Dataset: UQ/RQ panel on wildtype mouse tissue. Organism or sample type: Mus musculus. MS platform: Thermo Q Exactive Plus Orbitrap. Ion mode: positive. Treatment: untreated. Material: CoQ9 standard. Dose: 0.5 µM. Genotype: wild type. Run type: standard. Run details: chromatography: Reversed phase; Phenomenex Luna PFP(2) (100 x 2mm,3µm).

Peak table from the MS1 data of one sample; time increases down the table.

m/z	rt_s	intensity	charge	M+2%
644.501	428	2.6e4	-	-
604.608	428	2.3e4	-	-
955.724	428	2.2e4	-	-
744.581	428	1.9e4	-	-
851.603	428	1.7e4	-	-
749.544	428	1.7e4	-	-
707.485	428	1.6e4	-	-
878.749	428	1.6e4	-	-
926.701	429	3.5e4	-	-
813.604	429	3.4e4	-	-
771.605	429	2.2e4	-	-
904.674	429	1.8e4	-	-
800.572	429	1.7e4	-	-
633.447	429	1.6e4	-	-
699.391	429	1.6e4	-	-
843.686	431	2.4e4	-	-
946.724	431	2.4e4	-	-
795.607	431	1.8e4	-	-
796.649	432	1.6e4	-	-
809.582	433	2.7e4	-	-
755.566	433	2.1e4	-	-
845.618	433	2.0e4	-	-
853.616	433	1.9e4	1	-
747.541	433	1.7e4	-	-
820.605	433	1.6e4	-	-
872.757	434	3.5e4	1	-
840.677	434	3.3e4	-	-
825.573	434	2.5e4	-	-
967.697	434	2.3e4	-	-
814.644	434	2.2e4	-	-
877.752	434	2.2e4	-	-
946.735	434	2.2e4	-	-
971.728	434	1.9e4	-	-
810.574	434	1.8e4	-	-
904.675	434	1.7e4	-	-
803.592	434	1.7e4	-	-
621.431	435	3.0e4	-	-
776.574	435	2.1e4	-	-
900.668	435	1.9e4	-	-
631.562	435	2.8e4	-	-
843.718	435	2.5e4	-	-
963.722	435	2.4e4	-	-
864.647	435	2.2e4	-	-
626.674	436	2.6e4	-	-
737.534	436	1.9e4	-	-
837.593	437	2.8e4	-	-
688.537	437	2.0e4	-	-
753.518	437	1.7e4	-	-
699.408	438	1.7e4	-	-
853.737	438	1.6e4	-	-
795.595	439	2.1e4	-	-
888.780	439	3.5e4	-	-
903.645	439	3.1e4	-	-
901.670	439	2.3e4	-	-
902.720	439	1.9e4	-	-
614.492	439	1.8e4	-	-
838.621	439	1.7e4	-	-
670.425	439	1.6e4	-	-
900.691	440	2.0e4	-	-
604.608	440	1.8e4	-	-
605.528	441	1.8e4	-	-
849.623	441	1.7e4	-	-
633.449	441	1.6e4	-	-
899.727	442	3.7e4	-	-
773.570	442	3.5e4	-	-
877.745	442	2.7e4	-	-
942.727	442	2.6e4	-	-
950.677	442	2.5e4	-	-
967.711	442	2.4e4	-	-
864.647	442	2.4e4	-	-
965.712	442	2.4e4	-	-
729.405	442	2.3e4	-	-
645.452	442	2.1e4	-	-
791.556	442	1.8e4	-	-
955.707	442	1.7e4	-	-
975.753	442	1.6e4	-	-
703.402	442	2.9e4	1	-
815.638	442	1.9e4	-	-
731.549	443	1.6e4	-	-
814.646	444	2.3e4	-	-
930.671	444	2.0e4	-	-
853.589	444	2.0e4	-	-
688.531	444	1.9e4	-	-
799.582	445	3.7e4	-	-
619.437	445	2.8e4	-	-
957.705	445	2.4e4	-	-
732.552	445	1.9e4	-	-
642.512	445	1.8e4	-	-
621.437	445	3.7e4	-	-
837.601	445	3.3e4	1	-
835.579	445	3.1e4	-	-
703.415	445	3.0e4	-	-
942.710	445	3.0e4	-	-
880.657	445	2.9e4	-	-
819.598	445	2.8e4	-	-
639.415	445	2.7e4	1	-
967.696	445	2.7e4	-	-
812.601	445	2.5e4	-	-
774.577	445	2.5e4	-	-
946.721	445	2.5e4	-	-
757.591	445	2.4e4	-	-
821.613	445	2.3e4	-	-
803.598	445	2.2e4	-	-
769.591	445	2.1e4	-	-
771.610	445	2.1e4	-	-
862.775	445	2.1e4	-	-
604.619	445	1.9e4	-	-
795.577	445	1.9e4	-	-
970.733	445	1.9e4	-	-
833.595	445	1.9e4	-	-
878.745	445	1.8e4	-	-
670.417	445	1.8e4	-	-
826.592	445	1.8e4	-	-
843.723	446	2.4e4	-	-
823.599	446	1.9e4	-	-
777.573	446	1.7e4	-	-
783.605	447	2.6e4	-	-
860.731	447	1.7e4	-	-
903.640	447	3.3e4	-	-
859.689	447	3.1e4	-	-
812.618	447	2.1e4	-	-
969.718	447	2.0e4	-	-
604.609	447	1.9e4	-	-
660.498	447	1.7e4	-	-
747.544	447	1.6e4	-	-
890.798	448	1.8e4	-	-
874.780	448	1.6e4	-	-
861.621	448	2.2e4	-	-
968.718	448	1.7e4	-	-
964.724	449	1.7e4	-	-
784.595	449	1.6e4	-	-
737.549	450	1.7e4	-	-
890.654	450	3.2e4	-	-
621.442	450	3.1e4	-	-
942.731	450	3.0e4	-	-
952.713	450	3.0e4	-	-
827.601	450	2.7e4	-	-
859.677	450	2.7e4	-	-
967.710	450	2.6e4	-	-
950.684	450	2.6e4	-	-
677.477	450	2.6e4	-	-
611.598	450	2.5e4	-	-
759.573	450	2.4e4	-	-
955.708	450	2.2e4	-	-
823.620	450	2.2e4	-	-
877.757	450	2.1e4	-	-
873.759	450	1.6e4	-	-
745.554	450	1.6e4	-	-
826.609	450	1.6e4	-	-
825.593	451	2.4e4	-	-
703.402	451	2.3e4	-	-
904.658	451	2.0e4	-	-
964.735	451	1.6e4	-	-
833.246	452	1.8e4	-	-
795.601	453	2.9e4	-	-
788.596	453	2.4e4	-	-
786.580	453	2.3e4	-	-
890.789	453	2.1e4	-	-
781.587	453	2.0e4	-	-
900.782	453	2.0e4	-	-
791.546	453	1.9e4	-	-
792.595	453	1.9e4	-	-
833.606	453	1.9e4	-	-
851.603	453	1.9e4	-	-
767.538	453	1.8e4	-	-
626.588	453	1.7e4	-	-
902.709	453	1.6e4	-	-
878.743	453	1.6e4	-	-
956.727	453	1.6e4	-	-
930.673	453	2.3e4	-	-
845.607	453	1.9e4	-	-
962.722	453	1.7e4	-	-
605.419	454	2.4e4	1	-
952.704	454	2.3e4	-	-
948.694	454	2.3e4	-	-
683.436	454	2.2e4	-	-
838.625	454	2.1e4	-	-
640.590	455	2.8e4	-	-
753.513	455	1.6e4	-	-
839.662	458	3.3e4	-	-
644.504	458	3.1e4	-	-
645.457	458	2.8e4	1	-
843.722	458	2.5e4	-	-
969.710	458	2.5e4	1	-
635.465	458	2.2e4	-	-
648.472	458	2.1e4	-	-
769.608	458	2.0e4	-	-
770.606	458	2.0e4	-	-
767.529	458	1.9e4	-	-
817.595	458	1.6e4	1	-
880.654	459	3.2e4	-	-
928.719	459	2.9e4	-	-
942.718	459	2.6e4	-	-
669.625	459	2.5e4	-	-
797.572	459	2.3e4	-	-
810.551	459	2.1e4	-	-
849.610	459	1.8e4	-	-
792.579	459	1.7e4	-	-
614.492	459	1.6e4	-	-
877.630	459	1.6e4	-	-
638.607	459	3.5e4	-	-
837.599	459	3.2e4	1	-
673.489	459	2.9e4	-	-
814.636	459	2.4e4	-	-
963.707	459	2.4e4	-	-
853.613	459	2.4e4	-	-
821.599	459	1.8e4	-	-
863.643	460	3.2e4	-	-
903.669	460	3.1e4	-	-
967.716	460	2.5e4	-	-
963.723	460	2.4e4	-	-
874.805	460	2.0e4	-	-
878.750	461	1.6e4	-	-
789.588	461	1.7e4	-	-
703.399	462	2.0e4	-	-
856.646	463	2.2e4	-	-
817.584	463	1.5e4	-	-
903.643	464	3.1e4	-	-
928.714	464	3.0e4	-	-
942.730	464	2.7e4	-	-
843.717	464	2.6e4	-	-
853.620	464	2.4e4	-	-
769.600	464	2.3e4	-	-
904.672	464	2.2e4	-	-
821.616	464	2.1e4	-	-
829.605	464	1.7e4	-	-
721.497	464	1.7e4	-	-
796.643	464	1.7e4	-	-
945.714	464	3.0e4	-	-
967.703	464	2.9e4	-	-
687.438	464	2.1e4	-	-
670.419	464	1.5e4	-	-
855.649	465	3.8e4	-	-
955.722	465	2.8e4	-	-
827.591	465	2.8e4	-	-
963.729	465	2.4e4	-	-
611.591	465	2.2e4	-	-
795.590	465	2.1e4	-	-
861.606	465	2.0e4	-	-
693.471	465	1.8e4	-	-
975.736	465	1.6e4	-	-
928.707	466	3.1e4	-	-
825.577	466	2.5e4	-	-
679.481	466	2.3e4	-	-
604.608	466	2.2e4	-	-
732.551	466	2.1e4	1	-
845.615	466	1.8e4	-	-
781.603	466	1.7e4	1	-
846.625	466	1.7e4	-	-
785.575	468	3.3e4	-	-
703.406	468	2.8e4	-	-
672.535	468	1.9e4	-	-
812.595	468	1.8e4	-	-
661.498	468	1.6e4	-	-
864.633	469	1.9e4	-	-
675.502	469	1.8e4	-	-
902.716	469	1.8e4	-	-
948.710	469	1.8e4	-	-
614.481	469	1.6e4	-	-
659.515	469	1.6e4	-	-
962.725	470	2.0e4	-	-
784.597	470	1.8e4	-	-
638.606	472	3.2e4	-	-
673.493	472	2.9e4	-	-
840.673	472	2.9e4	-	-
859.686	472	2.7e4	-	-
955.706	472	2.5e4	-	-
829.619	472	2.5e4	-	-
759.566	472	2.4e4	-	-
833.439	472	2.4e4	-	-
845.611	472	2.1e4	-	-
747.537	472	2.0e4	-	-
862.753	472	1.9e4	-	-
672.519	472	1.9e4	-	-
890.801	472	1.9e4	-	-
837.595	472	3.4e4	1	-
853.609	472	2.2e4	-	-
675.493	472	2.1e4	-	-
971.736	472	1.9e4	1	-
810.570	472	1.6e4	-	-
693.477	473	1.9e4	-	-
843.718	474	2.9e4	-	-
946.727	474	2.3e4	-	-
631.470	474	2.3e4	-	-
699.410	474	1.6e4	-	-
671.470	474	3.2e4	-	-
825.586	474	3.0e4	-	-
930.666	474	2.9e4	-	-
645.447	474	2.9e4	-	-
965.718	474	2.8e4	1	-
963.727	474	2.6e4	-	-
900.781	474	2.3e4	-	-
840.688	474	2.3e4	-	-
800.590	474	2.1e4	-	-
770.602	474	2.0e4	-	-
880.755	474	1.8e4	-	-
877.630	474	1.7e4	-	-
945.710	475	3.7e4	-	-
773.569	475	3.6e4	-	-
880.658	475	3.2e4	-	-
963.713	475	2.7e4	-	-
802.597	475	2.6e4	-	-
788.599	475	2.6e4	1	-
679.475	475	2.6e4	-	-
827.592	475	2.5e4	-	-
793.579	475	2.5e4	-	-
783.588	475	2.3e4	-	-
812.616	475	1.9e4	-	-
605.529	475	1.8e4	-	-
784.604	475	1.7e4	-	-
956.707	475	1.5e4	-	-
947.705	475	3.6e4	-	-
842.698	475	3.3e4	-	-
856.654	475	2.8e4	-	-
835.583	475	2.7e4	-	-
673.482	475	2.7e4	-	-
635.460	475	2.6e4	-	-
781.592	475	1.8e4	-	-
954.728	476	2.5e4	-	-
672.534	476	2.2e4	-	-
862.753	476	1.7e4	-	-
861.618	477	2.4e4	-	-
642.516	477	1.6e4	-	-
853.720	477	2.2e4	-	-
614.493	477	1.8e4	-	-
890.658	479	3.8e4	-	-
800.575	479	2.9e4	-	-
769.596	479	2.9e4	-	-
677.481	479	2.8e4	-	-
757.596	479	2.8e4	-	-
877.743	479	2.8e4	-	-
969.724	479	2.6e4	-	-
770.617	479	2.5e4	-	-
644.506	479	2.4e4	-	-
851.604	479	2.2e4	-	-
853.618	479	2.1e4	-	-
810.572	479	2.1e4	-	-
900.686	479	2.0e4	-	-
776.578	479	1.9e4	-	-
747.550	479	1.9e4	-	-
973.737	479	1.7e4	-	-
977.715	479	1.7e4	-	-
767.548	479	1.7e4	-	-
750.530	479	1.6e4	-	-
968.717	479	1.6e4	-	-
798.575	479	1.6e4	-	-
656.508	479	1.6e4	-	-
961.714	479	2.5e4	-	-
751.524	479	1.6e4	-	-
633.450	479	1.5e4	-	-
942.715	480	3.3e4	-	-
611.599	480	2.4e4	-	-
729.423	480	2.2e4	-	-
821.618	480	2.1e4	-	-
677.472	480	2.3e4	-	-
755.564	480	1.9e4	-	-
687.447	480	1.8e4	-	-
605.419	481	2.0e4	-	-
795.616	481	1.7e4	-	-
837.591	481	2.6e4	-	-
675.509	481	1.7e4	-	-
942.729	481	2.6e4	-	-
814.635	481	1.9e4	-	-
645.457	481	2.0e4	-	-
614.811	481	1.6e4	-	-
737.540	482	2.1e4	-	-
703.402	482	2.2e4	-	-
827.599	482	2.1e4	-	-
815.639	482	2.0e4	-	-
825.584	482	2.7e4	-	-
809.569	482	2.3e4	-	-
729.406	482	2.0e4	-	-
828.637	482	1.6e4	-	-
795.600	482	2.2e4	-	-
901.657	482	2.2e4	-	-
614.489	482	1.8e4	-	-
961.712	482	1.7e4	-	-
853.608	482	1.7e4	-	-
823.596	482	2.2e4	-	-
965.712	482	2.2e4	-	-
755.577	482	2.1e4	-	-
948.691	482	2.1e4	-	-
861.611	482	1.9e4	1	-
781.603	482	1.8e4	-	-
900.671	482	1.7e4	-	-
837.603	483	2.8e4	-	-
797.574	483	2.4e4	-	-
930.662	483	2.2e4	-	-
737.531	483	2.0e4	-	-
877.751	483	2.0e4	-	-
672.520	483	1.7e4	-	-
687.437	483	1.7e4	-	-
674.499	483	1.6e4	-	-
960.724	483	1.6e4	-	-
903.666	483	3.3e4	-	-
890.661	483	3.0e4	-	-
843.689	483	2.4e4	1	-
950.674	483	2.2e4	-	-
648.475	483	2.2e4	-	-
815.621	483	2.1e4	-	-
